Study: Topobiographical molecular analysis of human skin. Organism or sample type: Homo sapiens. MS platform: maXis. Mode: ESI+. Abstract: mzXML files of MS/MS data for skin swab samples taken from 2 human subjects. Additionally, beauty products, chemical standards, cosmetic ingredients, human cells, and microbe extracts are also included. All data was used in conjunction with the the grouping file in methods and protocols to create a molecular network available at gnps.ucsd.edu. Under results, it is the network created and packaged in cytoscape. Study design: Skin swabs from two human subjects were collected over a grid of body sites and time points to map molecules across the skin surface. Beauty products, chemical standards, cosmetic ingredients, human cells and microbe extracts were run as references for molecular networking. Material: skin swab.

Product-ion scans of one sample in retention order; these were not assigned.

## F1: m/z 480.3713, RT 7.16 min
intense (above 25% of base peak): 133.0836 141.1147 309.1878 329.3072 373.2132 460.3298 468.8460 469.3448 469.8419 471.3219 471.8284 477.3572 477.8574 478.3640
moderate (5-25%): 117.0896 177.1187 221.1378 254.1497 285.2712 333.1886 362.2220 371.2468 371.7910 390.7874 443.3065 470.3483 470.8132 472.3245

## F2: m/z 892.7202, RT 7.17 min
intense (above 25% of base peak): 133.0850 177.1140 248.9024 547.7720 593.7937 621.6827 676.0836 875.6296 876.6223
moderate (5-25%): 117.0918 133.0541 162.0631 205.0732 234.1428 289.1613 309.1949 329.3191 371.2319 380.2739 406.2311 529.3293 555.1822 641.7269 653.8268 707.8139 711.0497 757.5862 824.8427

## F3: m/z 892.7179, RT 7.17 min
intense (above 25% of base peak): 125.1345 133.0859 177.1142 221.1376 330.3156 875.6331 875.7375 876.6310 877.6375
moderate (5-25%): 155.0457 163.0797 184.0364 196.1213 200.0138 219.1122 222.1339 241.2485 249.1786 267.1803 285.2825 317.1686 354.0840 417.3595 459.2408 552.1646 571.3634 873.1564 883.0904

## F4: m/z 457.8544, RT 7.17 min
intense (above 25% of base peak): 133.0854 351.1998 446.8304 447.3344 447.8316 449.3088 449.8105
moderate (5-25%): 177.1114 199.1205 210.1130 221.1374 254.1452 276.1504 295.6827 340.2082 340.7106 348.7221 351.7003 415.2549 416.2591 437.2267 439.3392 447.7010 450.3084 450.8133 455.3401 455.8467 456.3510

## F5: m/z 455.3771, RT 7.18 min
intense (above 25% of base peak): 351.1972 446.8318 447.3319 449.3077 449.8095
moderate (5-25%): 102.0687 133.0847 141.1131 177.1112 219.1156 221.1342 254.1355 265.1599 274.1859 284.2359 285.2820 289.1604 318.2105 340.2044 340.7006 348.7191 351.7005 419.2257 434.0781 438.3214 447.8321 448.3311 450.3079

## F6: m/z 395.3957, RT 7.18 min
intense (above 25% of base peak): 91.0610 93.0680 95.0855 105.0738 107.0879 117.0716 118.0793 129.0673 133.0988 134.1021 137.1307 137.9982 145.1018 147.1133 149.1315 159.1166 163.1432 179.1759 191.1797 198.1425 215.1865 238.1609 241.2028 255.2047 265.2551 308.1438 312.1848 337.1772

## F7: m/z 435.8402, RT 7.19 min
intense (above 25% of base peak): 329.1853 424.8233 425.8243 427.2966 427.7946 433.8361
moderate (5-25%): 133.0855 144.0784 186.1112 188.0966 195.1230 197.1056 199.1250 210.1163 221.1359 232.1270 276.1584 277.0993 285.1552 308.1462 319.1974 326.7065 329.3057 330.1920 354.1511 371.7878 425.3155 428.2977

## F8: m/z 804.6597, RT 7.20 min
intense (above 25% of base peak): 133.0867 178.1182 219.1186 286.2777 293.1793 325.1754 787.5761 788.5788 789.5889
moderate (5-25%): 134.0975 160.0545 161.1128 175.0980 221.1351 301.1440 316.1426 373.3323 471.3140 489.7899 491.3357 493.2547 547.4095 548.4066 564.6912 611.4532 801.5342 802.8237 803.0040

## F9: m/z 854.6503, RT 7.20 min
intense (above 25% of base peak): 281.0572 850.6389 851.6319
moderate (5-25%): 133.0840 149.1072 151.9933 161.0977 179.0881 211.0329 266.0199 267.0327 293.1758 299.0635 355.0763 457.2617 465.0628 473.1201 515.3425 517.3305 536.6328 601.4106 622.2781 682.0477 691.0032 768.3732 814.5961 833.6145 852.6413

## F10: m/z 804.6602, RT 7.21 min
intense (above 25% of base peak): 547.3999 787.5776 788.5754
moderate (5-25%): 117.0926 133.0858 141.1655 155.1101 177.1117 213.1467 221.1382 265.1630 285.2777 293.1772 294.1823 309.1893 311.1919 329.1979 329.2998 350.0028 353.2147 354.2166 441.2623 461.3868 548.4025 590.3831 611.4730 789.5953 790.6002

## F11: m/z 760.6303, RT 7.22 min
intense (above 25% of base peak): 743.5488 744.5569
moderate (5-25%): 89.0609 131.0686 133.0878 159.1377 161.1194 163.0950 175.1006 177.1120 221.1407 222.1459 241.2578 285.2816 295.2180 301.1371 314.1906 329.3056 353.2150 354.2114 365.3824 371.2317 421.2843 422.2848 465.0285 483.3645 550.3348 745.5601

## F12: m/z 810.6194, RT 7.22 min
intense (above 25% of base peak): 144.0927 221.1335 285.2661 319.1761 337.1064 365.1316 413.9016 444.2851 469.3176 476.2219 481.3601 519.1140 540.7031 560.4233 569.3217 618.7863 649.4570 725.9733 731.0395 776.5466 789.5792 806.6086 807.5114 807.6098
moderate (5-25%): 808.6008

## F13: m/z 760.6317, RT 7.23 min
intense (above 25% of base peak): 743.5501 744.5573
moderate (5-25%): 117.0926 127.1488 133.0865 175.0971 177.1117 221.1388 285.2758 309.1925 329.3051 330.3069 353.2156 365.1695 397.2477 416.2551 417.3552 441.2693 443.2701 459.2830 479.3946 547.3384 611.4841 612.5009 745.5640 746.5485 753.9952 757.4721

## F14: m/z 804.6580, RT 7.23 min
intense (above 25% of base peak): 133.0852 143.1063 184.0634 217.1159 232.1210 234.0882 235.2090 246.1278 251.1505 278.1644 293.1832 299.1977 307.2893 309.1953 311.1870 337.1091 465.3329 491.2916 542.2715 579.4527 665.9630 674.8798 681.2638 744.5250 787.5820 788.5686 788.6136 802.5927

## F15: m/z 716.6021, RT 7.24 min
intense (above 25% of base peak): 285.2765 699.5252 700.5286
moderate (5-25%): 131.0686 133.0863 171.0956 177.1119 197.2228 213.1119 219.1333 221.1387 241.2484 265.1621 309.1952 327.2008 329.3071 337.0933 353.2216 373.3365 397.2476 435.0918 441.2643 459.2813 503.3017 504.3029 701.5202 713.4449 714.4427

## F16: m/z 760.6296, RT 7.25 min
intense (above 25% of base peak): 397.2430 743.5530 744.5558
moderate (5-25%): 117.0918 131.0708 133.0865 135.1009 176.9419 177.1097 217.1041 221.1334 223.1605 246.0779 258.2553 285.2759 303.1971 321.2504 422.3215 435.2494 441.2767 479.7124 511.3825 522.3535 553.3521 633.4731 669.9867 745.5525 758.4747

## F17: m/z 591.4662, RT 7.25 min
intense (above 25% of base peak): 411.3605 412.3623
moderate (5-25%): 97.1026 107.0501 111.1156 121.0666 123.1142 157.1022 161.0960 178.9950 183.1151 193.0482 251.1631 281.1424 373.2422 387.1953 389.0835 413.3657 429.3732 430.3893 517.7195 570.3136
faint (below 5%): 167.0675 173.1276 192.1790 199.1430 241.1899 485.0883

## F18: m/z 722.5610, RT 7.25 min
intense (above 25% of base peak): 163.0747 208.1285 235.0870 241.1899 252.0083 257.1413 272.1976 273.1143 297.8406 311.1914 317.3776 327.1468 337.1152 365.1353 375.2077 381.1185 429.8033 450.9189 498.3595 508.4147 517.0365 611.8170 623.2357 688.4705 718.5478 719.4868 719.5599 720.3881

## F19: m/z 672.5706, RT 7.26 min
intense (above 25% of base peak): 655.4978 656.5009
moderate (5-25%): 103.0453 105.0312 117.0918 133.0849 147.0651 149.0562 163.0721 177.1122 197.2256 265.1622 285.2810 286.2790 306.2375 307.1882 311.2090 327.2075 329.3051 330.3025 343.2248 353.2088 442.2630 459.2861 568.4686 611.3057 611.4666 657.5019

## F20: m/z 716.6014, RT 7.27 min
intense (above 25% of base peak): 285.2819 329.3088 353.2175 397.2365 481.5432 503.3144 523.4083 699.5289 700.5331 701.5405 713.6875
moderate (5-25%): 124.8988 195.1702 220.7935 245.1368 261.1583 265.1538 309.2057 355.2411 359.2473 407.7715 432.2512 523.4401 541.2394 567.4478 600.3041 632.9727 713.4353

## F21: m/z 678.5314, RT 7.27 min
intense (above 25% of base peak): 337.1063 338.1100 365.1369 366.1365
moderate (5-25%): 674.5348 675.5262
faint (below 5%): 91.0572 151.0412 199.1514 210.1009 211.1542 221.1393 228.8517 261.1133 315.1040 315.1570 316.2981 325.1431 347.2109 365.0327 368.1430 371.0739 398.9940 411.0142 625.4714 658.5021 675.4273 676.4006

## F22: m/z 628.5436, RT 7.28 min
intense (above 25% of base peak): 611.4739 612.4762
moderate (5-25%): 133.0851 177.1120 221.1387 265.1662 285.2781 329.3047 415.2520 613.4764
faint (below 5%): 117.0949 134.0882 240.1503 241.2493 283.1772 286.2791 309.1889 327.2021 330.3103 353.2165 371.1028 371.2347 373.3291 391.3424 416.2634 479.3863 505.4173 523.4181

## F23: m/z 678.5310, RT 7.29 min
intense (above 25% of base peak): 337.1040 365.1359
moderate (5-25%): 338.1087 366.1391 367.1411 674.5302
faint (below 5%): 124.9989 138.0894 163.0749 177.1059 223.1546 243.0958 251.1316 256.8003 259.1123 311.2019 339.1078 367.2813 390.7521 394.2383 399.1530 452.2414 506.9229 543.0914 588.4569 670.8619 675.5291 676.3940

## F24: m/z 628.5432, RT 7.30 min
intense (above 25% of base peak): 611.4725 612.4796
moderate (5-25%): 133.0845 161.1169 177.1109 197.2266 219.1215 221.1395 265.1648 329.3039 373.3379 415.2529 435.3696 567.4464 613.4750
faint (below 5%): 105.0389 124.0824 142.1682 163.0620 239.1457 241.2516 285.2735 286.2784 327.1981 343.1658 524.4277 543.6938 626.4036

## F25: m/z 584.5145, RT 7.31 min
intense (above 25% of base peak): 133.0852 567.4459 568.4470
moderate (5-25%): 177.1124 197.2256 221.1397 241.2546 265.1645 285.2780 329.3073 330.3123 353.2240 371.2272 373.3288 569.4575
faint (below 5%): 113.1367 117.0911 195.1091 261.1133 273.1530 284.1789 286.2823 365.1276 372.2317 435.3568 523.4219 569.3737 570.4717

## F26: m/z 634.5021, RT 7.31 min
intense (above 25% of base peak): 208.8031 228.9660 251.1630 267.1886 282.9969 306.2131 324.1793 325.2721 337.1071 365.1314 365.1580 436.2330 472.2251 478.2719 550.4045 553.9929 555.3790 569.2076 614.4889 631.4323 631.5627

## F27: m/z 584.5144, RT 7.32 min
intense (above 25% of base peak): 567.4467 568.4493
moderate (5-25%): 133.0852 177.1107 221.1387 265.1602 285.2793 329.3027 353.2157 371.2292 569.4504
faint (below 5%): 117.0911 141.1633 223.1497 241.2526 286.2801 309.1946 327.2012 341.2101 365.1392 372.2310 373.2318 373.3282 435.3905 436.3804 479.3981 523.4313 570.4551

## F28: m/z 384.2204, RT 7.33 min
intense (above 25% of base peak): 107.0146 133.1024 141.9574 205.0786 212.0480 244.2287 256.0839 272.0711 273.0874 296.1515 299.1452 302.1469 304.1396 305.0071 317.1485 319.1747 321.1649 324.3298 337.1711 359.1921 381.1431 381.3256 382.1389

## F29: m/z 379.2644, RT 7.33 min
intense (above 25% of base peak): 203.0715 232.0751 250.0869
moderate (5-25%): 140.9824 147.0386 150.0581 151.9934 157.9010 176.0607 177.0724 178.0722 202.0646 204.0786 205.0752 233.0862 235.1053 251.0650 251.0867 252.0950 255.0889 299.1493 301.9416 319.1868 332.1432 334.1537 335.1681 337.2029 353.1964

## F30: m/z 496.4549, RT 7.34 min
intense (above 25% of base peak): 479.3954
moderate (5-25%): 133.0873 177.1122 221.1394 283.1725 285.2761 480.4005 481.3972
faint (below 5%): 114.9289 125.1316 127.1478 131.0709 153.0887 158.1710 178.1103 195.1219 197.2285 242.2596 245.2522 265.1624 286.2810 302.2977 317.1370 329.3050 347.3186 435.3689 459.2752 478.7986

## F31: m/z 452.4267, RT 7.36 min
intense (above 25% of base peak): 239.1494 435.3684 436.3701
moderate (5-25%): 133.0866 151.0973 177.1096 195.1213 240.1528 285.2778 413.3711 437.3697
faint (below 5%): 111.1212 119.0840 131.0891 134.0906 139.1452 161.1179 197.2274 210.9232 221.1437 242.1636 242.2564 279.2199 331.3066 387.2972 410.2971 435.4457 446.1563

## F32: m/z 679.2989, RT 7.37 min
intense (above 25% of base peak): 337.1051 365.1359
moderate (5-25%): 243.0959 338.1120 366.1361
faint (below 5%): 109.0648 163.0771 221.0123 221.1364 252.1567 281.0470 293.8496 303.8796 313.2222 317.0944 339.1060 367.0414 367.1389 368.1443 613.2296 663.5382 677.3784

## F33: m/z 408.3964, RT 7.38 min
intense (above 25% of base peak): 195.1234 391.3412 392.3432
moderate (5-25%): 111.1114 133.0844 133.1069 177.1126 185.1143 196.1257 285.2794 317.1971 330.3085 350.1665 388.2368 391.2043 393.3386
faint (below 5%): 89.0628 112.0923 125.1279 140.1579 143.0825 151.0926 178.1178 197.8600 303.2906 321.8352 347.3101 391.4089

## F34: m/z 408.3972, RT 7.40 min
intense (above 25% of base peak): 133.0849 177.1113 195.1239 391.3402 392.3484
moderate (5-25%): 91.0535 95.0833 102.1209 113.8485 114.1330 137.1330 149.0951 165.0714 180.9877 196.1269 197.2272 243.9149 252.0588 285.2805 286.2845 317.2005 347.3036 351.2127 363.3063 365.1733 367.1899 386.1866 393.3418

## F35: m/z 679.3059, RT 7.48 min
intense (above 25% of base peak): 337.1045 365.1354
moderate (5-25%): 338.1092 366.1373 366.2001
faint (below 5%): 124.0737 133.0841 164.0767 168.1461 175.1086 199.1235 211.1428 233.1765 241.1406 279.2699 333.7578 339.1075 339.1483 342.1244 366.0974 368.2195 379.1661 428.2509 434.0392 473.8256 520.3290 620.1672 675.4570

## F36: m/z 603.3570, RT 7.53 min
intense (above 25% of base peak): 261.1118 293.1651 325.2071 337.1849 365.1371 366.1394 367.1406 368.9641 524.3670 593.0485
moderate (5-25%): 126.0616 133.0877 142.9365 223.1221 235.2000 237.2261 239.0979 240.0828 251.2389 262.1109 286.2780 332.9447 334.2012 458.3044 523.3451 524.4532 601.3526 601.4332

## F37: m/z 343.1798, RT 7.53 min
intense (above 25% of base peak): 105.0341 163.0755
moderate (5-25%): 95.0466 95.0854 105.0798 106.0379 155.1102 164.0782 175.0323 193.0567 211.0591 219.9908 270.1449 279.2321 312.7053 325.0861
faint (below 5%): 165.0855

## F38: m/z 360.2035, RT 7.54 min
intense (above 25% of base peak): 105.0337 163.0750
moderate (5-25%): 106.0348 164.0792
faint (below 5%): 123.0438 127.0794 150.0144 158.9698 161.1255 165.0834 250.2629 277.2070 324.2943 340.0681

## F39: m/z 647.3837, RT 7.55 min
intense (above 25% of base peak): 337.1040
moderate (5-25%): 110.0723 111.1157 142.9376 149.0575 227.1287 239.0851 255.2352 263.2347 283.1110 308.6993 309.1921 325.1506 338.1105 369.3003 419.3362 527.3845 543.3915 544.4041 626.4779
faint (below 5%): 483.3668 523.3698

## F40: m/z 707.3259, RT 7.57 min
intense (above 25% of base peak): 365.1358 366.1393
moderate (5-25%): 113.0607 125.0590 309.9442 325.1972 336.0139 361.2176 392.2396 471.3144 646.0668 704.4332 705.4456
faint (below 5%): 197.0108 363.4430 391.2125 496.0765 520.3064 659.2994 673.3729 705.5121

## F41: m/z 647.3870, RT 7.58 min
intense (above 25% of base peak): 337.1038
moderate (5-25%): 149.0580 177.1113 287.1508 338.1048 528.4053 567.3784 567.4473 644.8239
faint (below 5%): 139.1053 155.1102 157.1275 166.0924 188.1131 195.0648 201.1685 207.0972 251.1506 283.1644 283.2581 315.1360 326.9636 365.1446 525.3455 527.3941 543.3766 633.7137 639.6087

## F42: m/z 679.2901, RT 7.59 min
intense (above 25% of base peak): 337.1042 365.1357 366.1390
moderate (5-25%): 338.1060
faint (below 5%): 105.0369 139.1077 163.0750 164.0793 169.1247 171.1971 181.0867 243.1020 257.1191 261.1135 280.2243 285.2191 293.2195 355.1439 365.2837 367.1437 375.1964 419.3034 427.2681 510.6501 523.0629 525.2617 578.9218 614.2789

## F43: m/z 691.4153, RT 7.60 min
intense (above 25% of base peak): 202.1116 288.1381 302.8859 303.2286 324.6991 353.0825 381.1080 571.4183 572.4304 623.1123 687.3866
moderate (5-25%): 102.0668 107.9651 108.0849 130.0758 131.0710 147.1051 199.0983 227.2096 267.1110 273.2421 293.2060 366.1369 392.2161 575.4731 611.4883 623.8818 681.9990

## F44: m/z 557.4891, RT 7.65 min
intense (above 25% of base peak): 301.2113 302.2133
moderate (5-25%): 233.0885 555.4920
faint (below 5%): 147.0941 194.0913 195.1064 219.1481 222.1460 227.1646 228.1426 239.2435 257.2467 259.2021 264.1231 265.2229 297.0898 298.1909 300.8579 303.2128 357.2191 371.0829 397.2447 491.1465 505.7733 554.5364 555.3655 555.4291

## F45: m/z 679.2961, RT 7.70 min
intense (above 25% of base peak): 337.1041 365.1365
moderate (5-25%): 338.1079 366.1401
faint (below 5%): 145.0204 151.1441 241.1377 241.2489 261.1169 285.8006 289.8079 325.1974 329.7670 337.0463 367.1328 383.8228 451.3164 677.4419

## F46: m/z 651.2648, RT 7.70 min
intense (above 25% of base peak): 337.1043 338.1064
moderate (5-25%): 129.0732 233.1281 309.2853 339.1021 365.1481 538.4590 649.4409
faint (below 5%): 146.1024 157.1226 217.0927 270.9987 277.0979 307.2513 337.2352 340.3176 347.1892 375.2198 635.4557 648.3383

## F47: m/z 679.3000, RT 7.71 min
intense (above 25% of base peak): 337.1049 365.1365
moderate (5-25%): 338.1075 366.1382 367.1385
faint (below 5%): 132.0014 164.0717 209.1384 251.1822 339.1103 340.1011 359.9339 369.2467 389.1976 485.3866 486.9693 676.4826 677.4242

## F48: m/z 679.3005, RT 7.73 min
intense (above 25% of base peak): 337.1052 365.1350
moderate (5-25%): 338.1086 366.1357
faint (below 5%): 141.1319 237.0118 267.9890 278.2408 328.0972 335.1761 336.9512 338.0105 364.4330 366.2078 367.1387 391.7790 409.7095 498.3422 606.6497 608.0217 667.2058 677.4396

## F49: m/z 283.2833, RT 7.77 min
intense (above 25% of base peak): 95.0853 111.0812 121.1010 125.0994 139.1120 149.1315 153.1278 167.1433 177.1629 195.1746 247.2410 265.2523
moderate (5-25%): 97.0643 109.1009 111.1122 123.1145 129.0889 135.1144 136.1213 143.1029 163.1491 164.1493 181.1594 191.1801 199.1718 209.1894 223.2042 248.2512

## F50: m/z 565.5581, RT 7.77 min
intense (above 25% of base peak): 265.2514 283.2613
moderate (5-25%): 95.0892 109.1022 120.0842 130.0961 133.0887 149.1275 151.1490 155.1795 171.1401 185.1526 221.1483 227.2021 247.2468 266.2551 283.1678 309.2786 310.2850 329.3022 365.1294 480.4838 523.4222 529.4878 530.4850 547.5034 548.4289 549.4445

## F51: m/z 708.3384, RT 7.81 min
intense (above 25% of base peak): 365.1362 366.1398
moderate (5-25%): 367.1390
faint (below 5%): 239.1748 267.0947 270.0567 337.1104 377.3370 469.3652 576.1313 691.5893 705.4468 706.0912 706.4675
